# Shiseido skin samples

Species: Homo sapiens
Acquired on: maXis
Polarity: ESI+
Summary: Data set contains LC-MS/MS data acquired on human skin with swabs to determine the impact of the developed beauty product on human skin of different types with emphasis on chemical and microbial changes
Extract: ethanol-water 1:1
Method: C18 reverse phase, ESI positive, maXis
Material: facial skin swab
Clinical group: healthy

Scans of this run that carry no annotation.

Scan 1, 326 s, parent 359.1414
(154.9312 9) / (157.0905 8) / (173.9554 8) / (184.9411 5) / (185.9019 6) / (190.9525 15) /
(208.9676 15) / (250.1436 6) / (261.1730 8) / (276.8969 6) / (279.2490 6) / (305.1006 8) /
(319.1650 5) / (323.1166 33) / (332.9051 5) / (341.1307 100) / (341.2658 8) / (342.1315 12) /
(343.1285 8) / (348.1693 6) / (357.1646 5) / (359.1431 90)

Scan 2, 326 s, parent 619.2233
(89.0599 44) / (232.9202 35) / (287.9438 37) / (292.9311 45) / (329.1758 34) / (337.0976 48) /
(338.1105 76) / (365.9744 35) / (371.0813 45) / (381.9953 45) / (389.0974 36) / (425.8595 46) /
(429.3455 50) / (429.8434 42) / (438.8302 43) / (460.3186 36) / (475.2575 39) / (493.3153 40) /
(542.9445 46) / (583.3364 43) / (616.3914 35) / (619.2203 100)

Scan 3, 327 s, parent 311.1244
(85.0653 20) / (176.1426 17) / (202.1106 10) / (218.9003 23) / (228.8076 5) / (231.9377 4) /
(263.0800 11) / (265.8957 26) / (266.0736 5) / (291.1549 13) / (292.9155 11) / (293.1501 29) /
(293.2121 54) / (294.1406 15) / (294.2146 11) / (295.2179 9) / (296.2934 53) / (309.2000 14) /
(311.1227 100)

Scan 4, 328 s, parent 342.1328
(83.0836 35) / (123.1155 24) / (154.9342 33) / (177.0321 36) / (190.9552 100) / (191.0261 34) /
(201.0672 21) / (208.9557 40) / (210.8464 32) / (284.0198 34) / (289.2933 43) / (305.1035 8) /
(305.1709 41) / (323.1194 64) / (325.2238 24) / (333.0467 34) / (339.8937 48) / (340.3860 33) /
(342.1328 32)

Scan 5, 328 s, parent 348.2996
(95.0574 41) / (163.1229 20) / (207.1765 14) / (244.8638 25) / (253.9691 16) / (283.1572 19) /
(302.8870 25) / (308.9385 17) / (316.7013 22) / (326.8451 20) / (336.8647 17) / (345.1649 17) /
(346.1805 11) / (348.2990 100)

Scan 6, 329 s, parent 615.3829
(93.0694 7) / (103.0789 14) / (121.0885 6) / (239.1479 7) / (248.9435 7) / (278.0984 7) /
(282.2799 7) / (297.1676 9) / (374.1463 7) / (399.0083 6) / (420.9049 7) / (464.8119 7) /
(476.1334 7) / (488.3614 7) / (489.3044 10) / (491.0454 9) / (538.7969 8) / (560.1547 7) /
(576.3141 8) / (604.3256 9) / (613.4022 9) / (615.3856 100)

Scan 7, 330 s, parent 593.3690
(89.0612 13) / (103.0749 21) / (117.0905 18) / (133.0865 17) / (158.0930 11) / (177.1149 12) /
(226.1136 11) / (262.1835 12) / (281.1965 14) / (293.8673 10) / (320.9024 10) / (329.1959 12) /
(359.8635 11) / (369.3594 10) / (418.3329 15) / (484.8185 12) / (494.3239 14) / (513.0302 12) /
(573.1210 13) / (591.3870 11) / (591.8602 11) / (593.3657 100)

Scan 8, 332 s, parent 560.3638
(89.0563 56) / (103.0751 74) / (133.0872 100) / (161.1179 45) / (177.1083 55) / (215.1299 42) /
(217.1446 49) / (230.1527 45) / (233.1779 41) / (241.1253 37) / (256.9477 37) / (267.1943 45) /
(276.2075 38) / (288.0624 45) / (332.1863 38) / (395.9522 39) / (420.9774 56) / (423.3250 37) /
(467.8938 48) / (486.8133 42) / (521.4363 68) / (558.6526 54)

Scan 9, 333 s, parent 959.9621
(177.1089 73) / (185.9500 74) / (299.1528 93) / (329.1774 56) / (397.2176 58) / (459.2303 68) /
(507.3056 62) / (517.0117 57) / (572.9111 65) / (623.6539 63) / (695.2911 58) / (714.8439 64) /
(728.1262 53) / (789.8913 61) / (802.5714 72) / (802.6071 79) / (832.1112 55) / (832.3128 60) /
(843.6589 100) / (863.7555 61) / (886.7004 87) / (942.5453 73)

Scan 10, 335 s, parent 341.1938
(106.0517 100) / (123.0497 34) / (177.1094 41) / (179.0882 26) / (237.2956 11) / (240.2321 41) /
(245.0680 28) / (257.8510 48) / (263.8876 6) / (270.1876 26) / (275.1544 32) / (298.2960 33) /
(306.2832 30) / (308.1457 24) / (323.3234 12) / (329.1247 37) / (333.0449 41) / (338.9222 37) /
(339.2485 32) / (341.1929 100)

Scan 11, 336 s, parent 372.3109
(112.0859 3) / (154.0432 10) / (162.0152 11) / (163.1184 8) / (245.0700 10) / (268.2638 60) /
(269.2587 17) / (270.8585 4) / (280.2478 11) / (293.9305 8) / (311.1279 10) / (311.2021 11) /
(316.2000 15) / (317.2048 8) / (342.6855 8) / (353.2646 8) / (355.2176 20) / (355.3476 12) /
(357.1134 10) / (370.2098 4) / (370.2762 5) / (372.3120 100)

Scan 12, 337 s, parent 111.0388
(89.0260 100) / (100.0334 79)

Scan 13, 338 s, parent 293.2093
(82.0396 25) / (151.1097 35) / (165.1320 9) / (180.1769 13) / (234.9072 18) / (250.9462 13) /
(252.9606 12) / (257.1044 13) / (260.9307 18) / (291.2027 14) / (293.2081 100)

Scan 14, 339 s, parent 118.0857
(76.0385 19) / (100.0225 16) / (100.5093 20) / (118.0843 100)

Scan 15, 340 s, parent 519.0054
(120.0827 26) / (185.0752 20) / (201.0898 22) / (205.1570 20) / (233.1231 18) / (245.0033 21) /
(263.1927 22) / (313.0365 24) / (330.9637 19) / (403.1093 18) / (416.4685 20) / (428.8560 25) /
(451.8183 21) / (462.9937 23) / (476.0077 19) / (489.5007 21) / (498.4922 72) / (499.5065 20) /
(507.4930 100) / (508.0065 20) / (516.5066 26) / (517.3080 34)

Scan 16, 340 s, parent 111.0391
(88.0230 83) / (90.5248 100) / (96.8321 34) / (97.0257 30) / (97.0579 19) / (98.5133 4) /
(99.5313 60) / (108.5174 34) / (108.5385 64)

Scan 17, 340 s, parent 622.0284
(117.0957 16) / (134.0795 13) / (147.1069 11) / (173.1250 11) / (194.1623 11) / (223.1429 18) /
(224.1592 14) / (251.1192 12) / (267.9437 12) / (326.0401 14) / (355.2189 10) / (367.2932 12) /
(429.8432 16) / (476.0005 10) / (524.3167 13) / (529.1956 15) / (545.7285 18) / (561.9577 11) /
(576.8434 20) / (581.7651 13) / (618.6985 10) / (622.0273 100)

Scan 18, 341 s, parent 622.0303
(117.0931 30) / (131.0717 12) / (133.0864 12) / (185.9778 15) / (209.1414 12) / (235.0939 12) /
(235.1530 12) / (264.1498 13) / (269.9366 13) / (289.9078 14) / (305.8550 12) / (323.2105 13) /
(331.9523 14) / (420.8355 12) / (466.0515 12) / (476.0017 12) / (496.5703 18) / (519.9926 12) /
(520.0342 17) / (612.1450 15) / (619.3704 17) / (622.0312 100)

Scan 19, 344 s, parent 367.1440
(223.1301 5) / (225.1453 5) / (231.0601 6) / (239.1360 7) / (241.1496 16) / (260.1588 8) /
(261.1817 9) / (262.1779 9) / (269.1761 6) / (277.1637 7) / (287.1914 31) / (289.2285 5) /
(295.1461 11) / (297.1913 9) / (305.1995 14) / (307.2284 9) / (309.2609 6) / (323.2178 14) /
(351.2601 7) / (353.1963 7) / (365.1374 7) / (367.1445 100)

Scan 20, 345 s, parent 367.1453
(118.0925 6) / (223.1315 5) / (225.1490 13) / (241.1525 24) / (243.1608 18) / (259.1555 18) /
(260.1600 7) / (261.1728 14) / (269.1737 12) / (271.0870 5) / (277.1318 5) / (287.1893 40) /
(289.1898 5) / (289.2160 5) / (290.8915 5) / (305.1990 34) / (323.2133 6) / (333.1717 7) /
(349.1314 6) / (350.8669 5) / (365.2329 8) / (367.1475 100)

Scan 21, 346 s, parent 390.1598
(99.1187 37) / (194.8763 27) / (221.0792 37) / (225.1093 38) / (225.1557 29) / (241.1478 26) /
(261.1649 51) / (279.1896 49) / (306.1786 29) / (326.3088 28) / (329.2251 27) / (367.1478 59) /
(368.0269 35) / (368.1479 47) / (369.1760 51) / (371.1502 31) / (371.2256 27) / (376.1421 26) /
(376.6508 29) / (377.1654 28) / (385.1518 100) / (386.2082 26)

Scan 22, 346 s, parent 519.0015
(87.0426 27) / (117.0918 23) / (133.0840 29) / (171.1432 30) / (177.1146 26) / (198.1226 41) /
(203.1728 27) / (279.1973 30) / (313.2302 23) / (392.2205 25) / (419.3040 42) / (435.2724 34) /
(444.2691 25) / (451.5017 39) / (486.0288 34) / (498.5070 35) / (503.3340 38) / (507.4922 100) /
(508.0077 32) / (508.2922 35) / (517.2317 25) / (517.3839 56)

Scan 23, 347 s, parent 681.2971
(161.1198 6) / (256.8825 8) / (341.2838 7) / (355.1477 28) / (368.8808 6) / (372.8556 7) /
(389.1356 14) / (407.1329 27) / (408.1370 10) / (469.0848 18) / (487.1047 16) / (579.3630 9) /
(581.3687 6) / (599.3534 6) / (601.3479 20) / (602.3328 8) / (623.3528 6) / (637.3610 6) /
(678.8089 6) / (679.0732 8) / (679.2946 6) / (681.2990 100)

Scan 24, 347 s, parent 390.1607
(85.1037 21) / (195.0972 19) / (223.0968 21) / (234.1496 20) / (243.1570 17) / (261.1677 23) /
(266.1746 20) / (274.1938 20) / (281.1832 27) / (287.2009 27) / (288.2002 25) / (293.1929 20) /
(297.1991 16) / (305.1928 19) / (331.1102 19) / (367.1473 100) / (371.1414 35) / (373.1701 23) /
(378.1499 16) / (381.0742 21) / (385.1570 65) / (386.1671 19)

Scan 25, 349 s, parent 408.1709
(241.1467 33) / (243.1595 24) / (257.0446 18) / (262.1737 16) / (269.1813 15) / (272.8858 17) /
(275.2562 17) / (281.1971 20) / (287.1886 33) / (303.1617 28) / (303.1817 22) / (305.2078 17) /
(306.2076 21) / (313.3743 19) / (321.1793 19) / (365.6689 16) / (367.1475 85) / (368.1448 31) /
(377.0132 22) / (385.1606 100) / (386.1566 25) / (391.9642 17)

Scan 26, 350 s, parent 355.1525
(142.9473 13) / (149.0203 13) / (172.1125 5) / (229.1800 7) / (235.1128 8) / (259.9900 3) /
(270.9666 10) / (271.2469 20) / (275.1996 8) / (295.8464 7) / (297.2151 9) / (335.1865 5) /
(337.1559 2) / (343.1377 8) / (349.1850 11) / (353.0659 3) / (353.1909 8) / (353.2505 15) /
(355.1547 100)

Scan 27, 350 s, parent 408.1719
(214.9195 31) / (241.9464 27) / (261.1188 27) / (261.1658 17) / (277.1740 39) / (287.1811 25) /
(303.1626 23) / (305.1947 53) / (320.8935 24) / (334.8526 18) / (349.1358 25) / (355.1273 17) /
(359.8503 31) / (367.1438 100) / (368.1479 20) / (370.7760 19) / (371.1410 21) / (384.1130 24) /
(385.1668 48) / (398.8514 24) / (401.1111 15) / (403.1525 18)

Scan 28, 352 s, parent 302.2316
(102.0586 12) / (166.1207 5) / (193.9447 11) / (212.2333 5) / (256.2286 16) / (257.2238 8) /
(262.8840 6) / (284.1773 6) / (284.9321 8) / (285.1529 8) / (287.9464 4) / (289.0771 6) /
(290.9562 7) / (302.2342 100)

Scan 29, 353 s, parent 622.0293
(191.1464 13) / (204.9775 15) / (285.9475 16) / (319.0060 15) / (332.9491 14) / (372.8810 14) /
(390.3512 13) / (391.7811 20) / (393.9695 19) / (398.0228 15) / (399.8703 22) / (417.2601 18) /
(428.8430 13) / (429.3408 20) / (469.8342 15) / (480.3128 17) / (481.8086 16) / (514.3278 15) /
(540.0055 19) / (586.4106 14) / (619.3982 16) / (622.0314 100)

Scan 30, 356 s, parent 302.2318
(91.0581 11) / (121.0469 13) / (154.0186 12) / (183.1751 3) / (225.0002 8) / (242.0339 13) /
(256.2322 14) / (256.2690 11) / (256.2945 14) / (281.9541 2) / (285.2966 12) / (293.9403 16) /
(302.2338 100)

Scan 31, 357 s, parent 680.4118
(133.0829 10) / (187.1290 11) / (257.1563 13) / (263.1672 10) / (324.2742 10) / (327.1664 11) /
(331.2068 12) / (338.2650 16) / (339.2727 14) / (365.1366 100) / (365.2164 10) / (366.1348 10) /
(367.2703 13) / (393.1570 17) / (411.1658 25) / (412.1795 21) / (413.1589 21) / (429.1839 17) /
(476.8268 12) / (483.2507 14) / (536.7999 11) / (678.4387 16)

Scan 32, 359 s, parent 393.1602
(137.1315 16) / (143.0002 14) / (211.1039 18) / (243.1584 19) / (245.1239 18) / (261.1707 37) /
(279.1846 15) / (297.2410 100) / (298.2444 20) / (305.1985 18) / (313.2107 14) / (327.2711 15) /
(331.2111 97) / (332.2159 17) / (349.2298 25) / (365.8602 19) / (368.1553 18) / (370.6850 17) /
(372.1860 18) / (373.1973 26) / (377.1982 23) / (393.1656 59)

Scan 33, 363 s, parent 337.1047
(255.1091 12) / (268.9171 20) / (288.0593 16) / (290.8938 13) / (293.1859 12) / (299.8912 22) /
(304.9578 18) / (317.1762 18) / (319.8889 13) / (335.1707 28) / (335.2062 22) / (337.1076 100)

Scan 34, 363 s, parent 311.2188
(159.0779 8) / (195.1727 7) / (221.0994 5) / (245.0651 5) / (253.2092 6) / (269.2461 5) /
(273.2594 5) / (277.2110 6) / (280.0771 3) / (299.1633 1) / (299.2003 8) / (309.0965 2) /
(311.2151 100)

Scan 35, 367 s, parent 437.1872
(223.1406 4) / (225.1516 15) / (241.1476 4) / (243.1649 13) / (259.1586 8) / (261.1751 9) /
(279.1844 4) / (287.1892 11) / (305.2062 5) / (313.2096 6) / (331.2155 21) / (341.2643 17) /
(349.2306 5) / (355.2208 9) / (357.2352 8) / (365.1393 5) / (373.2341 4) / (375.2434 25) /
(376.2371 5) / (420.1863 4) / (421.2235 8) / (437.1880 100)

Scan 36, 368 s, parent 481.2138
(223.1400 2) / (225.1517 3) / (241.1479 2) / (243.1615 7) / (244.1671 2) / (259.1631 1) /
(261.1743 5) / (269.1803 1) / (279.1829 2) / (287.1878 2) / (305.1974 2) / (313.2058 2) /
(331.2181 4) / (349.2250 1) / (357.2312 2) / (375.2399 9) / (376.2467 1) / (401.2584 5) /
(402.2614 3) / (419.2687 13) / (420.2723 3) / (481.2140 100)

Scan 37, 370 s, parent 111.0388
(88.0257 71) / (93.0449 67) / (97.0261 26) / (100.0341 100)

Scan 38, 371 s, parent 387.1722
(154.9329 22) / (172.9391 8) / (190.9530 11) / (208.9657 20) / (229.0728 8) / (254.8717 6) /
(264.9192 7) / (289.2039 10) / (299.3666 9) / (307.1562 9) / (333.1394 6) / (344.8930 8) /
(351.1490 9) / (351.1999 6) / (352.1594 9) / (365.1385 6) / (369.1592 100) / (370.1695 20) /
(371.1606 18) / (385.2679 7) / (385.3032 19) / (387.1733 98)

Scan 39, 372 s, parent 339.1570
(131.0876 8) / (142.9395 7) / (296.2956 15) / (310.8203 6) / (317.1723 8) / (337.1060 13) /
(339.1587 100)

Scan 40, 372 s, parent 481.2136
(171.0628 5) / (201.0784 7) / (225.1538 13) / (241.1457 8) / (243.1643 17) / (260.1621 6) /
(261.1697 6) / (269.1804 6) / (279.1805 6) / (287.1910 14) / (288.1877 5) / (313.2126 8) /
(331.2149 11) / (358.2470 5) / (365.1931 4) / (366.1821 8) / (367.0279 5) / (375.2383 15) /
(401.2618 18) / (419.2627 35) / (421.2732 6) / (481.2149 100)

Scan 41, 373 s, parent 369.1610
(95.0770 15) / (136.9216 27) / (167.0712 13) / (174.9413 13) / (185.1290 14) / (185.9023 17) /
(190.9483 18) / (208.9678 13) / (227.1212 15) / (249.9318 24) / (285.3509 15) / (289.1987 15) /
(290.8506 10) / (317.1765 17) / (344.1974 18) / (350.3207 17) / (351.1409 18) / (351.1833 28) /
(352.1845 14) / (367.2612 11) / (367.2919 16) / (369.1598 100)

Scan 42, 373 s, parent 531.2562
(193.0331 1) / (195.0556 1) / (245.1385 1) / (257.1407 1) / (270.1868 1) / (289.1819 1) /
(303.8233 1) / (389.8624 1) / (411.3095 3) / (413.3181 1) / (416.2735 1) / (427.3085 1) /
(451.3019 4) / (452.3120 1) / (452.3307 1) / (507.0377 1) / (512.8135 1) / (526.7643 1) /
(528.2627 1) / (529.2241 1) / (529.3778 1) / (531.2581 100)

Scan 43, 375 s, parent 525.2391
(207.0505 2) / (225.1506 4) / (233.0716 3) / (243.1652 3) / (251.0775 2) / (252.0811 1) /
(261.1740 2) / (269.1827 1) / (287.1886 4) / (305.1970 2) / (313.2024 2) / (331.2150 3) /
(332.2167 1) / (350.2338 1) / (357.2293 3) / (375.2435 5) / (376.2495 1) / (401.2575 3) /
(419.2691 6) / (445.2830 15) / (446.2834 4) / (525.2385 100)

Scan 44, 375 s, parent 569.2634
(172.9763 2) / (189.0451 7) / (207.0551 4) / (233.0712 8) / (243.1658 2) / (251.0776 2) /
(269.1817 3) / (277.0961 6) / (287.1883 7) / (313.2075 5) / (318.1114 2) / (331.2129 6) /
(375.2359 2) / (401.2645 2) / (402.2631 3) / (419.2709 2) / (445.2825 5) / (489.3116 36) /
(490.3128 5) / (562.3665 2) / (567.2139 2) / (569.2654 100)

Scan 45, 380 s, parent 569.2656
(189.0450 5) / (207.0539 5) / (233.0679 13) / (251.0761 10) / (277.0984 3) / (279.2011 2) /
(287.1938 3) / (288.1926 4) / (318.0528 3) / (375.2534 2) / (401.2635 2) / (406.8463 3) /
(419.2658 3) / (426.2636 3) / (445.2860 4) / (446.2822 3) / (467.2314 3) / (489.3141 20) /
(522.8176 2) / (534.5785 2) / (567.2349 4) / (569.2664 100)

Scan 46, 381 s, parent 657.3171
(207.0530 5) / (225.1497 3) / (233.0721 9) / (251.0824 4) / (259.0870 2) / (277.0894 7) /
(287.1853 2) / (321.1298 2) / (353.1978 2) / (357.2289 2) / (357.2442 3) / (375.2423 3) /
(393.3167 2) / (445.2805 3) / (533.3354 4) / (534.3338 3) / (561.3958 95) / (562.3970 29) /
(563.4027 6) / (577.3640 13) / (578.3659 5) / (657.3171 100)

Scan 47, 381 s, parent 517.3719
(247.1297 17) / (265.1378 12) / (304.0485 14) / (345.1616 14) / (359.3738 11) / (389.8918 11) /
(395.4818 13) / (405.2619 12) / (418.7852 21) / (423.3875 20) / (432.1799 20) / (442.8272 14) /
(470.1091 13) / (477.8323 20) / (482.1343 18) / (498.2869 14) / (498.5068 23) / (499.7516 17) /
(505.8207 12) / (507.5062 24) / (515.8135 13) / (517.3698 100)

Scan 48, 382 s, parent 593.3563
(89.0631 13) / (201.0807 14) / (217.0243 12) / (257.2427 19) / (279.1930 14) / (283.1644 13) /
(327.2021 15) / (328.2011 19) / (343.1658 15) / (351.2150 13) / (369.3634 13) / (400.2995 14) /
(494.3218 13) / (495.3896 64) / (496.3899 39) / (512.4155 42) / (513.4185 15) / (517.3661 100) /
(517.4015 77) / (555.0381 15) / (578.8144 13) / (591.3525 15)

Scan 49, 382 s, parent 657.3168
(189.0438 3) / (211.0627 3) / (233.0690 12) / (259.0828 3) / (277.0969 9) / (287.1878 3) /
(331.2101 2) / (375.2408 3) / (401.2532 4) / (419.2644 3) / (420.2685 3) / (445.2804 3) /
(446.3043 3) / (489.3091 6) / (533.3361 3) / (561.3951 64) / (561.4738 2) / (562.4032 30) /
(563.4117 3) / (577.3688 10) / (578.3710 5) / (657.3173 100)

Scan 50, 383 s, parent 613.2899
(96.0893 48) / (157.1064 50) / (233.0728 87) / (237.0972 46) / (277.0988 82) / (292.8966 68) /
(293.1733 62) / (305.2215 62) / (305.2447 45) / (309.2544 59) / (324.3011 56) / (340.2388 52) /
(353.8233 75) / (401.3657 58) / (434.7990 56) / (445.2833 56) / (489.3113 51) / (520.8070 58) /
(533.3306 100) / (534.3260 75) / (583.9953 52) / (604.3547 72)

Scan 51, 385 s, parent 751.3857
(177.1119 3) / (195.1235 1) / (243.1241 1) / (337.2253 1) / (345.2794 1) / (356.1670 2) /
(411.3093 1) / (443.2060 1) / (495.0120 1) / (497.3169 1) / (504.2945 2) / (510.2772 2) /
(532.0948 2) / (601.3609 2) / (631.4369 10) / (632.4420 3) / (649.4460 1) / (650.4549 4) /
(651.4556 7) / (671.4809 5) / (672.4858 2) / (751.3897 100)

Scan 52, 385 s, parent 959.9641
(300.9066 61) / (321.1473 53) / (386.1595 91) / (419.7953 88) / (432.2733 55) / (494.2290 79) /
(538.3896 85) / (561.7192 73) / (592.7569 55) / (603.1997 76) / (609.8621 83) / (625.3012 82) /
(641.7698 57) / (665.7708 55) / (674.1416 79) / (704.1786 100) / (704.6177 69) / (720.2085 61) /
(866.9462 80) / (878.4818 67) / (957.5624 67) / (957.9899 95)

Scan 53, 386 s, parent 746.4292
(231.0464 5) / (233.0654 6) / (277.0934 9) / (337.2273 5) / (381.7151 7) / (399.2135 5) /
(431.2953 6) / (435.0739 5) / (451.3029 5) / (484.8173 7) / (497.8073 5) / (561.7137 5) /
(612.9708 5) / (627.4030 5) / (635.0672 5) / (649.4464 100) / (650.4554 23) / (651.4630 10) /
(665.4374 6) / (678.8704 7) / (682.7399 5) / (722.3904 5)

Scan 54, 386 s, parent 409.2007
(133.0987 24) / (232.9319 35) / (233.0698 29) / (253.0410 18) / (269.9258 22) / (292.8312 20) /
(293.2066 10) / (295.1086 14) / (297.1757 13) / (303.1902 32) / (320.2324 16) / (332.2149 12) /
(341.2083 16) / (343.0279 22) / (351.0756 17) / (383.9329 21) / (385.8742 27) / (389.0843 15) /
(400.3367 14) / (404.8394 16) / (407.1706 13) / (409.2004 100)

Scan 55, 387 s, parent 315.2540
(97.0702 49) / (98.1047 38) / (107.0879 59) / (109.1007 31) / (115.0746 36) / (123.1202 43) /
(149.0601 44) / (149.1328 65) / (153.1241 36) / (205.1896 100) / (223.2015 91) / (223.2267 78) /
(224.2075 46) / (225.2080 60) / (226.1111 49) / (241.2161 46) / (253.8557 35) / (274.9586 32) /
(290.8995 34) / (297.2393 63) / (298.2467 35) / (313.2211 62)

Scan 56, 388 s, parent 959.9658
(184.0734 15) / (210.9882 11) / (235.1035 18) / (259.1276 18) / (337.2453 14) / (450.2541 15) /
(470.8233 20) / (474.4385 11) / (481.2625 15) / (626.7587 12) / (631.0350 16) / (654.1630 11) /
(687.0505 12) / (797.6148 20) / (804.3697 13) / (844.1602 15) / (898.0986 13) / (951.5919 25) /
(954.1909 15) / (956.5492 13) / (957.6279 19) / (959.9706 100)

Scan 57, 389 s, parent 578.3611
(124.1187 10) / (149.0649 10) / (163.0786 8) / (198.9883 6) / (227.2024 17) / (259.1399 7) /
(265.1542 10) / (331.1349 7) / (341.8096 7) / (411.3830 13) / (412.3234 9) / (421.2403 7) /
(484.2793 7) / (514.0987 7) / (526.6082 8) / (552.9496 8) / (559.3984 7) / (575.3685 10) /
(575.4017 20) / (575.8863 8) / (576.4031 10) / (578.3635 100)

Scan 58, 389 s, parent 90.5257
(88.0222 100) / (90.5283 65)

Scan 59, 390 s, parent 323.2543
(209.1863 20) / (230.0794 14) / (263.2008 16) / (265.1501 18) / (267.1230 17) / (271.1666 18) /
(281.1265 13) / (283.1564 19) / (297.1098 19) / (301.1670 28) / (301.9907 9) / (303.1746 8) /
(308.9060 16) / (321.2406 53) / (321.2856 18) / (323.2573 100)

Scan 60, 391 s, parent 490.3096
(111.1162 9) / (133.0873 11) / (214.2236 7) / (219.1358 6) / (243.1204 8) / (254.1445 7) /
(283.1584 9) / (283.2673 7) / (302.1798 6) / (303.1852 10) / (320.1971 8) / (349.2037 6) /
(359.8671 6) / (428.8763 6) / (460.8316 8) / (487.2977 10) / (487.3540 16) / (487.4039 9) /
(487.8143 13) / (488.1942 6) / (488.3534 14) / (490.3129 100)

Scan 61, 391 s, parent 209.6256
(97.9928 36) / (130.9988 23) / (149.0163 64) / (167.0293 9) / (181.1572 47) / (191.1827 100) /
(198.1224 42)

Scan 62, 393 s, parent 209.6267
(85.0992 57) / (131.0007 86) / (137.1258 77) / (159.0772 100) / (167.0828 78) / (191.1695 45) /
(192.1947 81) / (193.1244 54) / (193.2013 64) / (208.1193 60)

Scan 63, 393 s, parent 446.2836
(262.9177 68) / (272.9182 64) / (284.9209 47) / (289.1530 28) / (307.1664 57) / (324.1651 40) /
(324.8444 36) / (360.6895 55) / (376.8132 59) / (377.2126 31) / (385.1201 30) / (394.4675 33) /
(403.1759 52) / (408.2096 48) / (422.1924 32) / (423.1028 29) / (437.7012 30) / (443.2759 79) /
(443.3286 85) / (443.7879 36) / (444.3420 100) / (446.2798 80)
